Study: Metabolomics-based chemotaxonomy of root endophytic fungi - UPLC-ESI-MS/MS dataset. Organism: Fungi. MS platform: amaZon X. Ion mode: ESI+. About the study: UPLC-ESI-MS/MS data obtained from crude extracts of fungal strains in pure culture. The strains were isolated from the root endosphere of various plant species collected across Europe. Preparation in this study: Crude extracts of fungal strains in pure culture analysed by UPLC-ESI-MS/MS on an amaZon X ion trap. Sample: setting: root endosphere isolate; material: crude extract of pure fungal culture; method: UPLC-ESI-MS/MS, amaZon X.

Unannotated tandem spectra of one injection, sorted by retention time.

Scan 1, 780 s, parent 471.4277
m/z (Th);rel. int.
173.147;18
188.047;26
220.014;17
228.022;16
301.025;25
302.116;14
311.217;35
324.208;19
345.143;18
346.303;22
351.272;20
384.209;41
401.343;26
417.257;15
420.365;15
425.264;24
439.218;16
443.720;18
452.293;32
453.235;65
453.428;18
454.281;100

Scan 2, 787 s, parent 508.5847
m/z (Th);rel. int.
200.053;23
210.033;37
254.079;31
284.919;17
373.147;20
377.300;20
395.119;38
407.316;100
408.235;18
409.409;19
435.286;18
447.369;18
462.305;22
463.328;16
464.322;16
489.290;52
490.360;49
491.123;16
491.367;35
492.294;34
493.238;27
497.209;18

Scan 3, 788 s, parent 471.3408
m/z (Th);rel. int.
188.090;25
213.043;40
305.188;28
310.282;16
322.319;18
351.132;25
357.170;19
372.196;16
401.260;32
409.236;34
413.245;28
415.320;15
417.117;16
425.296;18
431.180;15
435.384;19
451.289;82
452.354;100
453.293;74
454.273;30
455.323;30
463.013;21

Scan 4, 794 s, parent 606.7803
m/z (Th);rel. int.
171.059;3
236.031;100
237.051;10
238.073;11
266.111;3
272.070;4
273.144;3
294.062;15
295.110;3
461.361;3
504.317;3
532.384;12
533.475;4
545.275;2
547.298;2
560.410;6
561.397;4
578.417;2
587.272;4
588.362;9
589.358;4
590.422;2

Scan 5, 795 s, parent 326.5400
m/z (Th);rel. int.
111.136;12
113.101;3
123.062;3
125.080;10
139.145;3
152.873;3
161.060;3
167.048;3
178.871;2
181.060;5
184.153;6
186.235;100
187.192;7
195.071;6
213.058;3
225.022;4
269.089;2
307.056;3
307.271;4
308.236;6
309.191;5
321.022;2

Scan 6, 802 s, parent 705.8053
m/z (Th);rel. int.
253.053;6
451.084;5
481.190;6
563.444;100
563.775;6
564.462;43
565.402;21
565.579;19
619.415;10
631.270;10
632.412;6
633.499;9
661.463;6
662.541;10
665.362;8
667.352;7
668.347;9
669.459;30
670.407;15
688.419;15
689.482;7
690.625;6

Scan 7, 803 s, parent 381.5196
m/z (Th);rel. int.
141.023;15
183.128;9
202.240;8
214.179;23
227.205;10
233.146;11
239.115;9
250.053;11
251.147;21
267.084;9
268.053;11
278.272;12
297.267;27
307.022;24
311.240;43
311.990;14
315.272;8
328.147;14
340.303;35
353.367;23
354.147;21
363.282;100

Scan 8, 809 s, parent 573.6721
m/z (Th);rel. int.
294.116;35
314.147;38
358.054;37
387.209;53
401.209;40
413.209;35
431.115;41
442.272;48
456.209;58
483.303;36
485.522;36
489.897;38
497.210;41
500.227;40
516.193;89
527.456;41
529.345;60
530.288;100
530.805;39
536.303;58
537.313;76
555.226;53

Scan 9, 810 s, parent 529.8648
m/z (Th);rel. int.
305.038;32
372.206;27
411.990;31
413.272;23
429.337;55
462.121;33
463.303;24
469.132;24
470.341;23
483.283;65
485.208;24
485.435;54
490.335;26
507.409;70
508.376;25
509.323;100
510.263;51
510.446;51
511.391;96
512.357;39
525.292;25
527.503;34

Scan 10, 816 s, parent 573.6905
m/z (Th);rel. int.
261.045;15
295.178;30
348.087;16
402.431;15
411.264;20
421.394;23
437.307;19
455.260;17
459.368;16
495.280;16
499.211;23
504.299;16
517.291;24
528.332;22
531.313;20
536.423;34
537.428;39
541.248;24
554.363;76
555.417;92
556.424;93
557.407;100

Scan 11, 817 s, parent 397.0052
m/z (Th);rel. int.
241.149;12
251.118;16
252.120;6
253.081;5
265.180;5
269.174;42
270.199;7
271.155;11
279.147;6
283.200;11
293.150;27
294.181;8
297.201;8
307.160;15
311.195;97
312.167;28
325.165;16
326.181;5
335.238;9
377.304;100
378.291;26
379.444;5

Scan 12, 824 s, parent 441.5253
m/z (Th);rel. int.
135.044;11
149.063;10
189.158;17
207.154;12
216.137;8
245.121;11
261.100;16
262.147;10
285.233;12
288.203;12
331.224;26
345.279;44
346.182;23
357.249;13
380.272;15
381.434;13
383.322;9
404.332;9
422.236;14
423.305;34
424.340;100
425.333;12

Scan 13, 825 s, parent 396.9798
m/z (Th);rel. int.
135.067;17
159.026;18
161.072;34
173.032;22
187.106;19
227.131;16
241.093;17
251.148;25
255.116;29
269.220;44
283.192;15
293.165;31
297.175;26
307.194;15
311.199;87
312.224;33
325.199;15
354.328;18
355.072;15
377.316;100
378.293;20
379.291;18

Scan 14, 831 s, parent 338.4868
m/z (Th);rel. int.
106.115;9
133.122;2
134.086;100
135.102;11
168.083;2
169.984;3
173.134;2
211.091;1
223.184;1
225.199;2
226.115;5
227.168;2
252.159;4
253.220;2
266.138;30
267.168;50
268.151;8
282.221;5
283.093;2
283.261;2
303.349;2
319.279;2

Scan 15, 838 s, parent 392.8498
m/z (Th);rel. int.
113.104;10
114.114;2
149.011;100
149.946;9
166.981;25
167.960;2
260.805;7
261.072;2
261.285;1
261.791;4
275.117;1
278.089;1
279.056;61
279.708;2
279.986;7
281.125;15

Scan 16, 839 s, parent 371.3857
m/z (Th);rel. int.
111.045;31
112.028;4
113.014;3
129.041;100
130.074;4
147.019;59
148.070;3
157.053;1
240.024;5
240.961;22
241.169;5
242.015;2
258.277;2
259.088;83
259.819;2
260.040;2
260.238;1
268.313;2
311.272;1
352.241;1
355.997;1

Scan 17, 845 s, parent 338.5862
m/z (Th);rel. int.
107.126;4
111.118;8
121.092;5
128.096;6
135.100;9
137.127;5
139.176;5
149.117;11
153.094;4
163.149;6
177.199;6
191.158;7
205.142;9
212.194;4
233.226;5
247.228;4
254.164;8
268.210;4
303.301;100
304.242;26
321.267;93
322.288;21

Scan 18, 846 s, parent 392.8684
m/z (Th);rel. int.
113.080;9
148.990;100
150.018;11
167.040;34
195.104;3
202.084;2
222.959;5
225.152;3
237.110;2
253.084;3
260.017;9
260.934;9
265.075;5
268.107;6
269.208;3
279.003;56
280.057;3
281.102;33
291.138;3
363.994;3
373.187;6
384.803;3

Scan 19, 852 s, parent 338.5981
m/z (Th);rel. int.
111.152;7
123.105;5
125.101;4
128.121;5
135.103;10
149.169;17
153.160;6
163.166;14
170.182;4
177.168;4
191.176;8
205.164;5
219.234;4
233.125;6
240.189;4
254.280;4
268.223;6
282.244;4
303.290;100
304.278;19
321.271;93
322.299;25

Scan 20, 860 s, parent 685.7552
m/z (Th);rel. int.
371.397;42
380.022;27
412.178;30
427.241;37
502.491;32
515.366;35
525.366;49
527.347;28
600.178;67
613.425;41
615.451;74
619.371;62
627.443;28
627.991;37
639.241;30
648.184;31
649.306;100
650.486;66
651.402;65
666.866;36
674.803;45
683.503;63

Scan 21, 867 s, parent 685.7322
m/z (Th);rel. int.
283.259;12
341.331;19
356.335;11
385.130;29
405.177;23
513.339;26
514.219;12
515.248;13
579.210;12
585.416;11
599.330;15
615.410;30
643.457;13
649.345;26
650.407;17
651.442;34
666.266;19
666.896;17
667.442;100
668.439;46
678.584;12
683.522;16

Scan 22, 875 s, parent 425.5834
m/z (Th);rel. int.
157.022;43
165.178;37
182.178;41
184.105;87
215.115;30
226.119;32
233.040;100
244.250;44
285.740;36
291.169;71
341.179;51
346.241;62
355.959;99
357.260;37
364.209;35
369.209;55
371.304;38
380.341;61
406.236;87
407.307;48
407.899;87
409.173;53

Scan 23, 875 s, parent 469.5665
m/z (Th);rel. int.
213.033;64
230.147;29
243.175;25
262.303;26
270.140;99
271.272;27
295.123;25
298.334;39
302.241;30
313.021;34
367.272;26
368.346;58
379.272;52
396.428;32
407.334;80
415.302;27
436.486;100
442.335;32
450.361;99
451.313;39
452.384;92
453.310;90

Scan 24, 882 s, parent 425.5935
m/z (Th);rel. int.
167.147;27
172.172;20
184.088;49
186.049;17
217.202;17
225.044;23
244.260;100
284.166;27
299.164;27
323.284;17
357.172;25
365.175;93
366.258;17
371.397;18
379.280;28
383.203;35
406.437;50
407.173;96
407.344;30
408.157;18
408.362;16
408.930;16

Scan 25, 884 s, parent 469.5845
m/z (Th);rel. int.
186.139;28
187.155;38
212.063;26
283.055;36
303.204;26
313.122;32
328.024;26
344.164;30
351.185;30
355.023;42
356.053;28
356.905;39
401.219;85
402.108;43
413.224;32
428.249;32
450.319;93
451.216;100
452.293;73
453.208;34
467.078;32
467.392;25

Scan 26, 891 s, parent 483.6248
m/z (Th);rel. int.
185.084;20
228.112;34
255.110;28
256.052;28
264.178;23
272.268;38
283.113;40
284.046;27
286.126;23
311.316;62
313.187;32
373.288;22
420.327;34
424.454;23
455.399;22
458.898;36
464.202;47
464.488;24
464.917;24
465.260;100
466.293;76
467.053;23

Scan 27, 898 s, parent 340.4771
m/z (Th);rel. int.
100.085;52
102.099;100
116.105;31
130.144;23
135.069;23
144.087;25
149.069;21
158.082;22
163.105;34
172.141;45
186.167;35
200.139;49
214.172;58
228.092;50
242.195;36
256.212;44
270.298;55
284.211;29
293.116;27
298.290;65
303.253;29
321.257;51

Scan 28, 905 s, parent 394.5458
m/z (Th);rel. int.
119.036;3
133.121;2
134.093;100
135.108;12
199.154;3
210.071;3
250.961;1
265.237;1
267.092;1
268.125;7
269.115;4
282.145;8
283.186;3
295.147;1
297.125;2
308.297;2
309.099;1
322.236;32
323.226;28
324.233;5
335.297;5
336.258;2

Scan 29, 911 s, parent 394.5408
m/z (Th);rel. int.
118.082;2
134.082;100
135.066;10
136.053;1
210.102;1
211.071;2
251.148;2
252.128;2
253.125;2
267.194;4
268.106;14
269.177;6
281.157;1
282.148;6
308.200;4
309.177;2
322.225;31
323.237;38
324.246;7
336.194;4
337.257;4
375.266;1

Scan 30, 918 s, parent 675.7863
m/z (Th);rel. int.
263.107;9
285.063;13
336.088;9
381.085;14
419.130;48
420.118;22
507.804;10
535.400;10
535.567;8
541.307;100
542.291;20
549.295;9
563.292;17
577.487;10
608.588;9
628.967;8
629.493;9
637.495;26
638.378;18
639.402;14
641.069;7
656.357;9

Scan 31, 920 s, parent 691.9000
m/z (Th);rel. int.
350.116;11
435.282;15
437.145;14
489.156;12
519.337;12
520.240;11
524.965;11
549.153;13
549.384;12
549.596;20
550.440;10
551.486;100
563.290;11
622.407;14
622.866;12
623.442;12
633.459;11
645.351;10
654.612;13
655.300;11
673.357;13
674.493;11

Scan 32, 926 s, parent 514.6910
m/z (Th);rel. int.
212.248;4
240.270;79
241.301;7
298.058;3
300.033;5
308.859;8
327.187;5
346.262;3
385.329;4
395.280;6
397.273;3
423.488;100
446.208;3
447.071;10
447.343;3
448.103;3
495.052;3
495.259;11
496.413;6
497.220;3
497.553;3
498.310;7

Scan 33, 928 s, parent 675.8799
m/z (Th);rel. int.
294.021;17
336.037;42
350.181;23
419.134;100
451.225;30
477.303;22
503.234;15
517.373;18
541.299;77
542.181;22
542.421;19
545.337;28
601.377;16
606.533;21
617.145;16
631.458;21
636.325;20
638.341;71
639.392;31
656.408;24
657.861;24
659.397;15

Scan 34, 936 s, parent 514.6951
m/z (Th);rel. int.
240.237;28
241.193;5
260.181;1
283.229;2
349.116;1
358.296;9
359.241;1
396.216;2
415.245;1
422.485;100
423.482;28
447.000;7
447.796;2
455.260;3
457.237;1
470.385;2
472.473;1
495.010;2
495.283;3
496.257;3
497.276;2
498.413;3

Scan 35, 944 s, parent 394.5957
m/z (Th);rel. int.
134.071;100
135.104;5
147.112;4
163.088;4
172.152;4
256.248;4
267.093;5
268.220;13
269.204;6
282.120;6
283.219;4
311.082;13
322.246;29
323.210;35
324.284;5
327.021;8
347.705;5
348.218;9
349.085;4
375.303;6
377.180;8
378.222;5

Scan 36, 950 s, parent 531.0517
m/z (Th);rel. int.
275.102;20
313.188;25
316.257;25
349.089;92
362.774;41
395.202;35
406.334;23
427.197;31
443.167;23
453.132;29
471.174;27
483.266;20
484.339;31
485.449;32
493.366;100
494.381;28
511.270;29
512.398;57
513.480;44
514.360;35
515.407;44
529.340;60

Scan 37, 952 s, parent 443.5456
m/z (Th);rel. int.
135.131;11
149.084;10
153.084;19
186.134;41
203.090;15
232.022;10
261.154;100
283.319;13
299.741;13
311.353;20
312.149;15
356.273;11
357.165;21
374.116;10
385.299;19
395.428;18
397.491;11
399.263;13
410.660;12
423.991;16
425.375;30
426.305;27

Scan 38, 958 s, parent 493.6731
m/z (Th);rel. int.
269.101;16
270.144;2
381.232;100
382.214;24
383.249;3

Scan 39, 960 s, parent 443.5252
m/z (Th);rel. int.
161.116;10
175.079;18
227.169;15
249.997;11
261.057;100
262.028;12
273.775;11
274.840;11
283.211;13
301.118;11
308.863;11
309.262;12
311.084;13
329.335;10
331.128;27
344.272;11
399.218;17
409.147;18
424.397;27
425.156;12
425.517;13
427.241;18

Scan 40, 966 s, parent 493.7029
m/z (Th);rel. int.
239.057;1
269.116;11
270.173;1
311.085;1
337.041;1
381.243;100
382.213;19
383.181;2
383.370;1
420.336;2
474.464;1
476.298;2

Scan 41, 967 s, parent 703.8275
m/z (Th);rel. int.
263.002;15
284.996;8
362.147;3
419.085;58
420.180;12
421.047;9
433.335;5
436.303;4
497.366;3
563.538;7
569.376;100
570.314;18
570.482;5
570.991;3
571.304;3
571.474;3
592.959;4
625.428;6
634.525;4
643.490;5
685.397;8
702.306;6

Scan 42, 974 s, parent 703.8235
m/z (Th);rel. int.
301.116;18
350.185;22
351.116;19
419.177;74
420.227;30
430.815;26
451.086;28
477.178;15
498.680;17
521.803;20
529.803;18
538.709;18
563.434;58
569.330;100
569.742;16
572.772;18
642.040;21
647.386;19
659.272;18
668.394;18
684.483;18
693.272;31

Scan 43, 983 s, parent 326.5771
m/z (Th);rel. int.
158.936;2
184.146;6
185.175;1
186.215;100
187.216;14
251.154;1
282.154;1
306.780;2

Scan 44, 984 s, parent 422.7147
m/z (Th);rel. int.
120.071;2
134.074;10
148.103;9
149.169;1
162.101;3
176.114;2
239.060;1
296.238;3
308.287;2
322.229;9
323.188;4
336.229;100
337.230;30
338.276;4
350.234;12
351.241;7
352.243;1
364.310;4
365.203;1
379.347;1

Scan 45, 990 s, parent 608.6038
m/z (Th);rel. int.
329.074;54
335.054;43
343.084;47
354.955;100
367.022;44
379.303;50
446.304;64
461.282;51
477.198;52
492.187;46
509.212;61
519.427;63
535.097;71
539.084;82
551.351;100
552.428;48
573.390;51
580.178;52
581.147;63
588.959;61
589.491;65
590.586;53

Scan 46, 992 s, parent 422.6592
m/z (Th);rel. int.
133.003;2
134.091;7
148.074;13
162.088;3
191.112;2
195.126;2
239.068;2
256.255;3
296.099;2
322.170;10
323.090;2
323.263;2
336.222;100
337.257;20
338.207;3
350.234;9
351.202;6
354.824;2
364.288;3
377.166;5
378.283;2
405.150;3

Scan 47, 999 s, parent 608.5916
m/z (Th);rel. int.
197.084;33
235.084;26
327.145;35
354.998;100
391.269;29
403.219;25
416.366;34
417.272;39
467.084;25
478.359;26
480.461;31
483.368;27
492.459;26
523.397;25
541.965;25
551.141;28
562.546;31
580.344;27
581.355;42
589.271;27
590.437;31
591.415;42

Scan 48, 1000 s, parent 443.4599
m/z (Th);rel. int.
135.084;22
186.115;48
261.100;100
262.080;29
270.999;20
299.257;18
308.715;17
309.180;47
311.289;28
315.352;21
318.057;18
325.165;22
342.743;33
385.199;17
385.394;27
402.874;36
410.054;29
415.144;23
424.237;22
425.224;64
426.694;19
427.146;33

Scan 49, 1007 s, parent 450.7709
m/z (Th);rel. int.
190.138;26
213.235;8
227.169;7
239.021;11
288.898;10
310.094;8
310.339;10
311.195;8
312.365;100
322.250;20
324.118;16
326.270;8
335.180;8
337.145;15
340.053;7
378.204;12
394.174;12
399.461;15
400.376;9
420.743;8
432.386;11
433.271;17

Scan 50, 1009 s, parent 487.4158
m/z (Th);rel. int.
175.133;12
217.036;12
231.117;16
284.722;12
291.104;13
305.077;100
306.202;17
310.178;14
315.080;15
316.195;14
329.116;14
369.276;13
374.178;15
375.261;18
420.700;12
431.394;13
441.115;12
458.286;12
461.241;14
469.248;36
470.255;19
471.204;27

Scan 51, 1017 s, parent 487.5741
m/z (Th);rel. int.
141.959;28
148.034;17
163.200;18
165.118;18
211.022;19
231.156;19
245.127;31
301.012;17
305.122;100
315.134;24
352.735;17
389.239;17
395.167;21
411.305;17
414.204;18
429.206;22
441.215;20
443.458;20
445.299;29
450.386;23
469.229;27
470.219;23

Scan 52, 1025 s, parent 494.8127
m/z (Th);rel. int.
184.043;3
242.235;10
268.267;2
269.159;3
270.321;100
271.245;18
272.210;3
283.122;5
296.165;2
298.293;11
299.365;6
311.173;6
325.295;2
327.140;5
381.171;5
414.210;2
425.097;2
475.237;2
476.320;3
477.424;5
478.425;3
493.300;3

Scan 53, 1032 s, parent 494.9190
m/z (Th);rel. int.
136.146;3
242.291;9
243.219;3
268.251;5
270.291;100
271.305;19
272.203;3
283.139;4
298.220;10
311.076;4
326.741;3
326.985;3
327.170;2
357.104;5
381.228;6
382.170;4
435.249;4
477.442;5
478.364;3
478.748;4
479.186;3
493.402;3

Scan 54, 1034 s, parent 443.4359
m/z (Th);rel. int.
186.111;75
230.175;17
261.077;100
262.127;24
274.724;21
275.791;33
300.215;17
305.120;24
308.798;40
309.290;31
311.361;30
317.147;17
378.459;20
384.367;17
385.248;22
410.705;52
412.721;17
423.310;26
424.300;32
425.240;26
425.767;19
427.247;28

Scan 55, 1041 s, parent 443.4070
m/z (Th);rel. int.
146.022;18
186.169;52
226.147;17
226.896;21
246.022;20
261.041;100
274.827;16
284.147;22
300.074;23
300.317;19
301.263;23
308.806;27
309.294;16
311.286;71
325.116;21
382.391;19
397.260;22
399.098;31
410.761;49
424.390;31
425.128;19
425.347;25

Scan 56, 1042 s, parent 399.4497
m/z (Th);rel. int.
134.022;32
190.861;54
212.084;38
217.041;31
228.209;51
230.834;50
240.178;34
245.994;37
281.097;73
287.113;44
296.277;100
298.303;31
299.002;39
327.107;53
337.270;33
341.023;34
352.679;69
355.183;34
380.249;87
381.222;43
382.306;97
383.296;70

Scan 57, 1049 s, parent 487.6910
m/z (Th);rel. int.
189.046;10
217.010;13
219.215;12
231.059;12
255.241;20
305.066;100
313.057;17
317.395;13
317.836;12
320.762;12
351.848;16
352.758;69
367.279;11
371.147;12
376.866;11
387.294;13
418.693;11
420.679;67
431.330;17
450.316;11
469.193;12
471.253;33

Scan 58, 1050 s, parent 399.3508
m/z (Th);rel. int.
142.835;59
147.052;34
172.914;39
203.241;29
212.183;32
217.076;100
230.979;80
240.251;38
269.807;55
270.990;36
281.210;53
285.172;57
295.158;39
296.355;60
309.334;37
327.300;64
329.055;78
339.204;30
367.271;28
380.341;97
381.335;47
382.294;40

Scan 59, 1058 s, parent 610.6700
m/z (Th);rel. int.
268.917;14
269.927;5
270.913;3
283.270;3
284.955;8
285.900;2
298.972;1
355.006;100
356.001;35
356.992;9
371.143;2
414.951;3
415.914;1

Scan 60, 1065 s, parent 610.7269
m/z (Th);rel. int.
255.201;1
268.917;16
269.921;3
270.902;4
283.266;5
284.927;6
311.234;2
354.996;100
356.000;26
357.005;13
370.986;2
373.842;1
488.958;1
489.934;1
507.401;1
564.466;1
565.254;1
565.529;2
592.465;2
592.828;1
